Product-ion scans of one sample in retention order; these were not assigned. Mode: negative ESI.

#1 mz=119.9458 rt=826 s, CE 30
61.9870 (100), 80.4697 (5), 87.0981 (5)

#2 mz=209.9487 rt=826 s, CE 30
61.9870 (100), 209.9487 (78)

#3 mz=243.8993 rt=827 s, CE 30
61.9870 (100), 197.9059 (43), 243.8993 (43)

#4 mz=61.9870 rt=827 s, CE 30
61.9870 (100)

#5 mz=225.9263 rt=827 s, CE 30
61.9870 (100), 225.9263 (58)

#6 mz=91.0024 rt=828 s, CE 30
63.3278 (92), 84.6956 (100)

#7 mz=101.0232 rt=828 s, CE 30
57.0208 (17), 59.0125 (35), 73.0282 (100), 101.0232 (85)

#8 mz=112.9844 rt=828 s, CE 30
61.2799 (84), 68.9946 (100), 76.6753 (97), 78.9743 (84), 81.1328 (91), 94.7273 (98), 109.2671 (91)

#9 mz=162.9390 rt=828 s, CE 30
61.9870 (100)

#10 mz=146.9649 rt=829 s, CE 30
61.9870 (100)

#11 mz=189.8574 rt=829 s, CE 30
61.9870 (22), 143.8642 (100), 161.8748 (49), 189.8572 (14)

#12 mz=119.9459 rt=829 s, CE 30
51.3936 (6), 56.7490 (5), 58.7244 (4), 61.9870 (100), 74.7040 (6), 75.0312 (5)

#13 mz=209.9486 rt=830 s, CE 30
61.9870 (100), 209.9487 (74)

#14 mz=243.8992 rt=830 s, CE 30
61.9870 (100), 197.9060 (42), 243.8993 (42)

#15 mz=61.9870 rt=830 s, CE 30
61.9870 (100)

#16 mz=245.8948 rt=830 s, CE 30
61.9870 (100), 199.9010 (41), 216.9426 (6), 245.8949 (42)

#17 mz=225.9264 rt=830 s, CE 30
61.9870 (100), 225.9264 (49)

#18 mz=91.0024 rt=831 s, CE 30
54.8291 (93), 60.3163 (100), 66.1954 (98)

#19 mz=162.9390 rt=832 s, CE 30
61.9870 (100)

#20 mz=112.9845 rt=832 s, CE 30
51.8690 (74), 52.8895 (69), 68.9945 (100), 73.8957 (78), 76.8111 (71), 104.4568 (83)

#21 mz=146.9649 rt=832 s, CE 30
61.9870 (100)

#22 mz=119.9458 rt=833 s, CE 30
55.1918 (6), 56.9693 (6), 59.3508 (6), 61.9870 (100), 87.8155 (5)

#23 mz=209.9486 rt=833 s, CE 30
61.9870 (100), 209.9487 (72)

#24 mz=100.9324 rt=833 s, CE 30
59.0126 (53), 64.0655 (12), 71.0129 (19), 73.0284 (74), 100.9325 (100)

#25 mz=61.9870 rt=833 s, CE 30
61.9870 (100)

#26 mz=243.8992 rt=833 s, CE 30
61.9870 (100), 197.9060 (43), 243.8993 (40)

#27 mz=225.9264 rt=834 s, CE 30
61.9870 (100), 225.9262 (48)

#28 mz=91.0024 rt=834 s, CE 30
64.0536 (83), 67.2818 (75), 76.3347 (100), 80.8262 (78)

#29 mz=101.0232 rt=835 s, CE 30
56.0260 (14), 59.0126 (66), 62.0435 (15), 73.0283 (100), 101.0230 (19)

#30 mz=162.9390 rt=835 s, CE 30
61.9870 (100)

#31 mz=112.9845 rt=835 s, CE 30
52.9035 (89), 61.9295 (75), 63.8982 (61), 64.0455 (77), 65.0583 (75), 68.9946 (82), 76.9375 (80), 77.8753 (80), 87.1219 (87), 97.8589 (72), 100.9980 (75), 104.9860 (100)

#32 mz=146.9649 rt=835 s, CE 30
61.9870 (100)

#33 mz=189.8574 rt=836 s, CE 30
61.9871 (19), 143.8642 (100), 161.8751 (56), 189.8575 (16)

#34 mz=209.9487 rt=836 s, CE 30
61.9870 (100), 209.9488 (71)

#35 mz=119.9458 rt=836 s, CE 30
56.7522 (5), 61.9871 (100), 64.2921 (6), 77.4027 (5), 101.9239 (6), 111.1518 (5)

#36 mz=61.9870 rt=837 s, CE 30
61.9870 (100)

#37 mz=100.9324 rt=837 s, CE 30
58.0575 (14), 59.0128 (60), 73.0283 (97), 100.9322 (100)

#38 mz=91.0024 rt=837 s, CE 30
58.3703 (95), 85.9300 (100)

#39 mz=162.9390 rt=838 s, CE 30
61.9870 (100)

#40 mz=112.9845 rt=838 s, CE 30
60.2184 (44), 61.6836 (50), 63.5894 (55), 68.9943 (100), 90.1330 (52), 99.4839 (51)

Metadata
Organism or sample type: Arabidopsis thaliana
Acquired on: Thermo Q Exactive HF hybrid Orbitrap
This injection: material: plant tissue; method: HILIC amide, negative mode
Dataset: Arabidopsis Nit1 knockout metabolomics
Repository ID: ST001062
